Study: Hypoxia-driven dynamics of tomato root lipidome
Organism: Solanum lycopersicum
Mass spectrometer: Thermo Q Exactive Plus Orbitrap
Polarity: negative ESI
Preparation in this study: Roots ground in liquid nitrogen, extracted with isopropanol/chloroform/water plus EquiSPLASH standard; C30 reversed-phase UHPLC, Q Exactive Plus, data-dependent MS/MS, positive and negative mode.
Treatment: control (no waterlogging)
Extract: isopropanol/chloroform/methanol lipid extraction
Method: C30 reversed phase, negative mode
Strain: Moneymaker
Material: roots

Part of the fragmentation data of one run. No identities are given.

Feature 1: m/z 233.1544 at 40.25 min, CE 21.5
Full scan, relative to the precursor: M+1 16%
83.067[21]
143.068[19]
188.942[28]
233.154[1000]

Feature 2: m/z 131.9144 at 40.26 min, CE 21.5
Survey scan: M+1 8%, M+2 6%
70.603[87]
99.924[110]
100.932[49]
115.919[1000]

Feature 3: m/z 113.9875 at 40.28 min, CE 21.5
68.994[997]
69.998[745]
70.102[1000]
97.930[627]
113.988[173]

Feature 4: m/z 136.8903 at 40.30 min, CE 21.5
80.050[41]
93.033[73]
93.044[66]
116.138[38]
136.891[1000]

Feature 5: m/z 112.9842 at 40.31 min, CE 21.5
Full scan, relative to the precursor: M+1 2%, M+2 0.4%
68.994[1000]
112.984[121]

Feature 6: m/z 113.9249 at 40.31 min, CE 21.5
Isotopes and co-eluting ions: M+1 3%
53.003[18]
63.921[17]
68.994[180]
69.998[141]
83.919[19]
97.930[120]
113.925[1000]

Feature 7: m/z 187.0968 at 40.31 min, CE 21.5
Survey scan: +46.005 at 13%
97.930[74]
113.925[232]
125.096[423]
143.898[70]
158.891[84]
159.893[78]
187.097[1000]

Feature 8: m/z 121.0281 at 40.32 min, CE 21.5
78.075[60]
106.883[61]
121.028[1000]

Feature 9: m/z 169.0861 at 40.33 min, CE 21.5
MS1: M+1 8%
71.048[143]
71.190[358]
71.194[310]
82.388[126]
90.618[100]
123.761[101]
125.096[1000]
169.086[374]

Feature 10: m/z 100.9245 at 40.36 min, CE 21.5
57.983[12]
100.925[1000]

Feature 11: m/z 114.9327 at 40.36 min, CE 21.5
68.994[89]
78.109[27]
97.930[68]
99.924[827]
102.046[29]
114.933[1000]

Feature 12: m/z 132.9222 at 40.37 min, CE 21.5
100.932[65]
115.919[1000]
116.920[50]
132.922[208]

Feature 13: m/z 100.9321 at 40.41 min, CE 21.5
99.924[382]
100.897[6]
100.925[420]
100.932[1000]
100.963[5]
101.023[5]

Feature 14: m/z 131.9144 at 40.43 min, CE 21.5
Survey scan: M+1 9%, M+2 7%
99.924[146]
100.932[55]
115.919[1000]

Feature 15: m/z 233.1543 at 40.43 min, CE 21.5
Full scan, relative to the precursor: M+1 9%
56.574[18]
69.604[283]
69.608[39]
70.648[20]
88.516[19]
97.267[30]
105.677[20]
112.179[18]
120.369[19]
163.085[24]
233.154[1000]

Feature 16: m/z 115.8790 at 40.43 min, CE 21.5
99.924[1000]
115.878[62]

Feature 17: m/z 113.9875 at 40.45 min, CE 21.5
68.994[1000]
69.998[939]
70.103[985]
86.914[95]
97.930[575]
113.988[153]

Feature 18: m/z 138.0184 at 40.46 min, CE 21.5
63.132[105]
71.188[186]
71.192[396]
74.610[111]
84.726[95]
97.809[93]
108.020[115]
138.018[1000]

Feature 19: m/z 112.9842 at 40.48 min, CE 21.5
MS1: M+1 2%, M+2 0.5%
68.994[1000]
112.984[97]

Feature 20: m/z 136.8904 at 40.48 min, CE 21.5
77.109[37]
93.033[86]
93.044[83]
136.890[1000]

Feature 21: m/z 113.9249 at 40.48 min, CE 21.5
68.994[188]
69.998[196]
97.930[114]
113.925[1000]

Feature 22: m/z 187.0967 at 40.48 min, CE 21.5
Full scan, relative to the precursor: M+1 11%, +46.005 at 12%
97.930[53]
98.937[56]
111.982[45]
113.925[237]
115.919[56]
125.096[376]
142.897[47]
143.898[103]
158.891[58]
159.893[128]
187.097[1000]

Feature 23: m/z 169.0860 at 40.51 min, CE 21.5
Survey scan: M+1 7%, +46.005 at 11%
80.895[85]
125.096[1000]
125.985[102]
169.086[362]

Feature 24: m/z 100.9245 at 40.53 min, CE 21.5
99.924[415]
100.925[455]
100.932[1000]
101.023[7]

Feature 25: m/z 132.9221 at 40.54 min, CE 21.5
100.932[57]
115.919[1000]
116.919[50]
132.922[200]

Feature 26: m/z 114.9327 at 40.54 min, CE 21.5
68.994[75]
69.964[24]
97.930[92]
99.924[686]
114.933[1000]

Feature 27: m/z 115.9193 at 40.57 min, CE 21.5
99.924[102]
115.919[1000]

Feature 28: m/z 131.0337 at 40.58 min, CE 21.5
87.044[331]
99.924[690]
113.925[1000]
131.033[89]

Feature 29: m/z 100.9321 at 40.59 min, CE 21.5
83.929[8]
100.932[1000]

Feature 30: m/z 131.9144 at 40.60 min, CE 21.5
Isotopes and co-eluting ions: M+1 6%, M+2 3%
71.078[33]
71.083[54]
99.924[163]
100.932[59]
115.919[1000]

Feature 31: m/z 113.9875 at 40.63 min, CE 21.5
68.994[1000]
69.998[843]
70.103[894]
97.930[726]
103.860[109]
113.987[173]

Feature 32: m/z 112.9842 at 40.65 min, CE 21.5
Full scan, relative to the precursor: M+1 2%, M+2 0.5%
68.994[1000]
112.984[103]

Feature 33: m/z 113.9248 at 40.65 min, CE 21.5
68.994[180]
69.888[17]
69.998[160]
97.930[111]
113.925[1000]

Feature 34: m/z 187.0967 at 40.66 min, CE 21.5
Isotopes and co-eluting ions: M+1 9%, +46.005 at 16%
97.930[58]
99.925[55]
113.925[216]
125.096[448]
142.897[57]
159.893[100]
187.097[1000]

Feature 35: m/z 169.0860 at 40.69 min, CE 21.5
71.049[108]
125.096[1000]
154.004[71]
169.086[287]

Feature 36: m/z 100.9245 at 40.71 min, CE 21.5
66.911[15]
80.078[14]
99.033[13]
100.925[1000]

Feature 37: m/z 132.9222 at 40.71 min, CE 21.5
100.932[63]
115.919[1000]
116.920[41]
132.922[206]

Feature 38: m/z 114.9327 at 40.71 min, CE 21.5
68.994[69]
97.930[84]
99.924[786]
114.933[1000]

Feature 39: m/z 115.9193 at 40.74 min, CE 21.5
99.924[102]
115.919[1000]

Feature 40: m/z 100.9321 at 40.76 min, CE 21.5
70.011[68]
100.932[1000]
